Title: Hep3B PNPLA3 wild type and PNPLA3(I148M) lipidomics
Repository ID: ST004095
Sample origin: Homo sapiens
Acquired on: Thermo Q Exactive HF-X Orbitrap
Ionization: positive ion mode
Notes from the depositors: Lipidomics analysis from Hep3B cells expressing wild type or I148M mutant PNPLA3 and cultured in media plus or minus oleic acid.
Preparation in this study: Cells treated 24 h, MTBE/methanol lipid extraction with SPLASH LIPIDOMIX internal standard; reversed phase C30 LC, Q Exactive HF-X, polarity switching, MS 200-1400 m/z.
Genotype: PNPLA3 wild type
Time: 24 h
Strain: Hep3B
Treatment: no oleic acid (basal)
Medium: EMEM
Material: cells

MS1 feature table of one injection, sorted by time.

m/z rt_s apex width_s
770.7375 623 7.9e5 7
712.9429 623 5.7e5 11
1649.0639 623 5.4e5 5
1528.0377 624 3.4e6 6
1483.0558 624 1.2e6 12
1508.0671 624 9.0e5 12
771.5161 624 7.4e5 10
723.5728 624 7.1e5 20
386.3411 624 6.0e5 14
728.6746 624 5.4e5 14
1548.0930 624 5.2e5 16
1651.0768 625 9.7e5 4
1540.0622 625 8.8e5 9
696.4953 625 7.8e5 6
746.6778 625 6.6e5 12
574.4466 625 5.9e5 7
1539.0660 626 5.6e5 7
625.5187 627 6.8e6 9
822.5274 627 5.5e6 8
691.5739 627 8.3e5 11
882.5997 627 3.4e6 28
492.4771 627 3.1e6 8
885.5485 627 2.8e6 8
510.4879 627 2.5e6 9
734.5330 627 2.0e6 10
683.6087 627 1.9e6 20
532.4700 627 1.8e6 8
907.5309 627 8.7e5 7
849.5483 627 8.2e5 8
758.7132 627 7.1e5 12
647.6453 627 6.2e5 11
743.6767 627 5.6e5 9
738.6483 627 5.2e5 14
811.5770 627 5.0e5 8
726.5063 628 6.6e6 7
702.5067 628 6.6e6 8
666.6584 628 4.9e6 13
729.6610 628 4.4e6 13
887.5631 628 3.3e6 11
730.6808 628 2.9e6 13
707.6058 628 2.9e6 13
716.5684 628 2.2e6 7
651.5345 628 1.7e6 10
589.5187 628 1.3e6 10
840.5537 628 1.2e6 7
909.5442 628 1.0e6 8
738.5455 628 7.8e5 6
599.5028 628 7.0e5 15
709.6914 628 6.4e5 8
683.6558 628 6.0e5 20
820.5193 628 5.6e5 9
313.3208 628 5.1e5 12
741.5238 629 5.9e6 29
928.5913 629 3.0e6 10
797.5309 629 2.3e6 9
727.6702 629 1.3e6 14
698.5558 629 1.2e6 10
866.5756 629 1.2e6 9
526.4829 629 5.1e5 6
755.5570 630 3.4e6 10
750.5649 630 2.8e6 14
862.6247 630 2.7e6 8
816.5492 630 2.6e6 11
911.5638 630 9.6e5 9
384.3255 630 6.2e5 14
536.5043 630 5.0e5 4
667.6609 631 1.3e6 11
690.5412 631 1.3e6 12
800.5899 631 8.2e5 14
734.5675 631 6.6e5 12
666.6027 632 5.5e5 21
740.5582 633 9.4e5 12
615.4864 634 6.4e5 27
844.5825 634 6.0e5 8
742.5307 634 1.8e6 24
1478.1136 634 1.3e6 9
1500.0977 634 9.0e5 5
748.5101 635 3.3e6 14
747.6057 635 6.0e5 5
916.5903 636 3.8e6 8
873.5497 636 3.1e6 6
639.5328 636 2.8e6 4
1455.0888 636 2.0e6 6
722.5469 636 1.8e6 8
703.9047 636 1.3e6 5
1483.1184 636 1.2e6 6
1577.1250 636 1.2e6 10
611.5024 636 1.0e6 8
685.5663 637 2.6e6 10
1433.1049 637 2.4e6 7
1459.1212 637 1.9e6 10
899.5639 637 9.2e5 6
1443.0971 637 7.1e5 6
726.0604 637 5.8e5 7
1428.1229 638 2.9e6 6
1076.8421 638 1.1e6 5
709.5828 638 1.0e6 16
725.5187 638 9.0e5 4
302.7942 638 7.0e5 8
698.1510 639 6.6e6 8
709.0613 639 6.5e6 6
810.5288 639 5.5e6 10
1445.1277 639 4.0e6 6
699.1430 639 2.8e6 7
710.0766 639 2.8e6 7
1066.3496 639 1.4e6 6
1467.0990 639 1.3e6 8
723.0490 639 1.1e6 8
700.1374 639 7.1e5 4
1461.1254 640 9.4e5 7
742.5615 642 6.4e6 7
703.5170 642 4.7e6 11
667.6141 642 3.6e6 10
1531.1184 642 1.1e6 4
812.5435 643 5.9e6 8
702.6524 643 3.2e6 11
569.5415 643 2.7e6 7
1548.1203 643 2.0e6 4
836.5438 643 1.9e6 11
536.5036 643 5.3e6 5
661.5289 643 3.2e6 5
776.5806 643 3.0e6 9
813.3063 643 2.7e6 10
1562.1144 643 2.3e6 8
201.6439 643 2.0e6 9
1589.1328 643 1.9e6 6
1536.0960 643 1.5e6 7
1576.1240 643 1.4e6 12
563.5038 643 1.3e6 9
201.8944 643 1.2e6 4
1409.1038 644 4.9e6 5
1638.1472 644 4.8e6 7
813.2989 644 3.5e6 7
908.6160 644 3.2e6 9
201.6384 644 2.8e6 8
806.1509 644 1.7e6 5
807.0054 644 1.6e6 6
1524.0948 644 1.3e6 9
201.8894 644 1.1e6 10
844.5259 645 4.7e6 7
665.6547 645 4.1e6 10
799.9189 645 3.4e6 11
850.6040 645 3.1e6 7
814.3199 645 1.8e6 12
800.9097 645 1.7e6 12
1534.0863 645 1.7e6 7
1588.1304 646 1.9e6 8
798.5287 646 1.8e6 11
729.6607 646 1.7e6 4
750.5748 646 1.5e6 9
1488.0983 648 2.8e6 28
706.3827 648 1.7e6 10
1425.0694 648 1.3e6 5
706.6314 649 3.8e6 11
760.6288 649 3.5e6 7
1462.0803 649 1.9e6 9
706.6920 649 1.5e6 10
739.6113 649 9.6e5 4
737.6395 650 3.3e6 12
706.1783 650 1.2e6 8
1450.0831 650 9.4e5 10
854.5658 650 6.0e6 11
744.4956 650 5.3e6 11
858.5993 650 4.7e6 10
706.8972 650 1.6e6 7
1444.1771 650 1.4e6 5
701.0837 651 5.2e6 7
712.0552 651 5.1e6 6
713.0722 651 2.1e6 8
702.0740 651 2.1e6 11
1474.0723 651 1.3e6 10
1487.0795 651 1.2e6 7
839.6494 651 9.5e5 4
1570.0837 652 3.1e6 10
1489.1030 652 1.9e6 16
786.5027 653 5.0e6 7
715.5090 653 1.4e6 4
1596.1010 654 3.0e6 10
836.5981 654 1.1e6 13
820.5853 655 5.6e6 14
601.5196 655 5.6e6 5
878.5733 655 5.1e6 4
795.5732 655 5.1e6 10
770.5077 655 2.7e6 8
682.5604 656 5.6e6 6
1546.0834 656 1.6e6 11
520.5091 657 2.4e6 4
758.3814 657 2.1e6 6
732.4315 658 4.1e6 4
905.5948 658 2.9e6 14
628.5386 658 2.0e6 8
739.3997 659 3.4e6 8
664.4910 660 3.6e6 7
727.7824 660 3.2e6 7
812.5192 660 2.0e6 5
1580.0662 661 6.4e6 7
904.5892 661 5.2e6 10
627.5338 661 3.7e6 10
214.4905 663 3.5e6 10
1547.0866 663 2.0e6 10
678.5433 664 3.4e6 10
1643.1108 664 3.0e6 6
882.6090 664 2.0e6 6
911.5656 664 5.3e6 6
884.6147 664 4.2e6 12
1489.1039 664 2.3e6 10
776.2060 666 4.5e6 6
789.0105 666 3.9e6 6
764.7139 666 1.8e6 9
302.7915 666 1.8e6 53
1493.1229 667 3.4e6 13
777.1999 667 2.5e6 4
758.4660 667 1.5e6 9
1588.1314 667 1.4e6 5
783.4638 668 2.1e6 6
885.6200 668 2.1e6 10
760.6161 668 1.9e6 14
214.4869 669 4.8e6 31
752.5236 669 4.2e6 6
1619.1083 670 2.5e6 13
732.6956 671 2.0e6 4
1422.0508 671 4.7e6 10
1596.1127 671 2.8e6 11
863.5625 673 6.7e6 10
1448.0674 673 5.1e6 12
862.5578 673 3.6e6 7
719.5326 673 3.1e6 11
732.9354 673 1.5e6 4
1567.1471 674 6.6e6 19
1569.0906 674 3.8e6 7
830.5677 674 3.7e6 12
792.5874 674 1.5e6 5
202.1426 674 1.4e6 12
1406.0213 674 1.1e6 3
1431.0234 674 1.1e6 9
808.1647 674 9.4e5 6
1595.1095 675 3.0e6 10
202.1472 675 1.3e6 8
651.5345 676 6.3e6 6
1616.1633 676 3.0e6 10
1552.0583 676 2.2e6 4
1644.1206 676 2.2e6 9
1432.0302 676 1.9e6 6
732.6730 676 1.7e6 4
658.5093 676 1.3e6 5
1460.0645 676 1.1e6 5
526.4311 676 1.1e6 6
1576.0521 677 6.2e6 7
1604.0822 677 2.6e6 10
821.5883 677 1.7e6 14
524.5035 677 1.6e6 8
842.5687 678 3.8e6 8
1602.0726 678 2.6e6 9
1594.1048 678 1.9e6 7
738.5066 678 1.0e6 4
506.4934 679 2.3e6 7
1574.1143 680 3.2e6 7
758.5042 681 6.0e6 20
764.7098 681 4.2e6 6
1603.0770 681 3.8e6 10
1430.0215 681 2.4e6 11
760.3746 681 1.6e6 11
782.5254 681 1.6e6 10
1605.0844 682 1.3e6 7
1627.0770 683 5.7e6 5
551.5031 683 4.8e6 6
1528.0528 683 2.1e6 5
1723.1058 683 1.4e6 6
214.4818 684 3.4e6 26
1621.1172 684 1.5e6 10
302.7882 684 1.4e6 16
909.5454 685 4.4e6 8
762.5804 685 4.3e6 17
758.1796 685 1.9e6 6
1774.1220 685 1.6e6 3
628.5687 685 1.3e6 3
1724.1059 685 1.3e6 6
1649.0831 685 1.2e6 7
778.5376 686 4.2e6 12
341.3048 686 1.8e6 8
1671.1369 687 2.8e6 10
802.6066 687 1.6e6 23
925.5137 687 1.1e6 7
749.5325 688 4.6e6 8
1558.0845 689 1.8e6 4
757.5565 689 1.3e6 16
653.5492 690 5.2e6 7
758.9647 690 1.2e6 12
784.1853 690 8.0e5 11
789.5478 691 4.6e6 15
752.5006 691 4.2e6 24
850.5593 691 3.7e6 18
913.5789 691 3.1e6 9
1568.1568 691 3.1e6 32
753.4909 691 2.1e6 25
765.7268 691 2.0e6 21
784.4996 692 3.2e6 13
1576.1243 692 1.7e6 6
540.4464 692 6.4e5 5
784.6494 692 5.4e6 6
1474.0835 692 5.0e6 11
788.5957 692 2.4e6 17
1508.0718 692 2.3e6 13
1523.0839 692 7.2e5 9
1501.1012 693 5.2e6 12
784.6689 693 4.0e6 11
227.0702 693 8.8e5 7
656.5229 693 8.0e5 5
738.5049 694 2.8e6 7
1432.0384 694 2.0e6 4
796.5234 694 1.4e6 16
644.4936 694 8.2e5 19
723.5102 695 4.4e6 13
1448.0633 695 1.6e6 10
214.4841 695 1.5e6 17
822.5402 695 1.3e6 12
1522.0864 695 1.1e6 13
274.2736 695 8.0e5 10
790.5750 696 3.6e6 11
1458.0508 696 3.2e6 6
604.5372 696 2.7e6 24
1509.0758 696 1.6e6 15
584.4725 696 1.3e6 12
1529.0578 696 1.3e6 4
636.4962 696 1.1e6 9
910.6313 696 1.0e6 16
708.5124 696 8.3e5 6
816.5894 697 2.5e6 16
719.5961 697 2.2e6 11
816.5506 697 1.2e6 14
828.6231 697 9.5e5 12
858.5976 697 7.1e5 8
657.5922 697 6.9e5 5
1527.1185 698 3.3e6 8
1570.1017 698 1.4e6 9
703.6246 698 1.3e6 21
738.3818 698 1.1e6 17
758.1857 698 9.2e5 8
762.4870 698 7.8e5 7
1554.0691 698 3.5e6 8
834.5274 698 2.9e6 10
736.6592 698 1.3e6 6
1624.0776 698 1.3e6 4
1596.1183 698 1.2e6 16
1503.1093 698 1.2e6 11
1504.0501 698 8.4e5 6
846.5998 699 6.8e6 11
1484.0685 699 3.7e6 6
1579.0753 699 1.2e6 7
864.5693 699 1.1e6 21
687.6311 699 9.6e5 10
600.4677 699 8.7e5 10
666.6586 699 8.1e5 10
1532.0852 699 8.0e5 5
797.5276 699 7.7e5 11
556.4415 699 7.5e5 19
282.2789 699 7.4e5 8
813.5001 699 7.2e5 5
797.5417 699 6.4e5 8
764.5287 700 4.6e6 25
1462.0821 700 1.5e6 10
748.4910 700 1.1e6 8
665.5976 700 5.9e5 8
1478.1144 702 2.1e6 9
1580.0814 702 1.4e6 11
1558.1055 702 1.0e6 10
1452.1000 702 9.4e5 5
653.5495 703 2.5e6 8
1495.1421 703 1.9e6 19
1489.0980 703 7.3e5 8
728.5226 704 3.0e6 8
860.5409 704 1.2e6 7
714.9338 704 1.0e6 8
726.2379 704 9.1e5 10
1473.1572 705 2.4e6 8
1591.1606 705 8.9e5 10
865.5763 705 7.9e5 6
753.5489 706 3.9e6 9
1511.1770 706 3.7e6 8
690.5422 706 2.1e6 8
1565.1385 706 1.2e6 12
753.9873 706 1.1e6 8
863.5628 706 2.0e6 13
1505.1329 706 1.8e6 16
816.5745 706 1.3e6 4
654.5538 706 1.0e6 8
1622.1332 706 8.6e5 11
1506.2221 707 5.5e6 7
759.6966 707 3.2e6 14
892.5891 707 2.6e6 6
1485.1614 707 2.1e6 10
1466.1113 707 1.5e6 13
615.5342 708 2.7e6 6
751.5993 708 1.9e6 10
1499.1748 709 6.4e6 10
860.6159 709 5.1e6 17
1504.1315 709 2.4e6 17
1561.1907 709 2.3e6 8
791.5745 709 1.7e6 23
757.5553 709 8.9e5 5
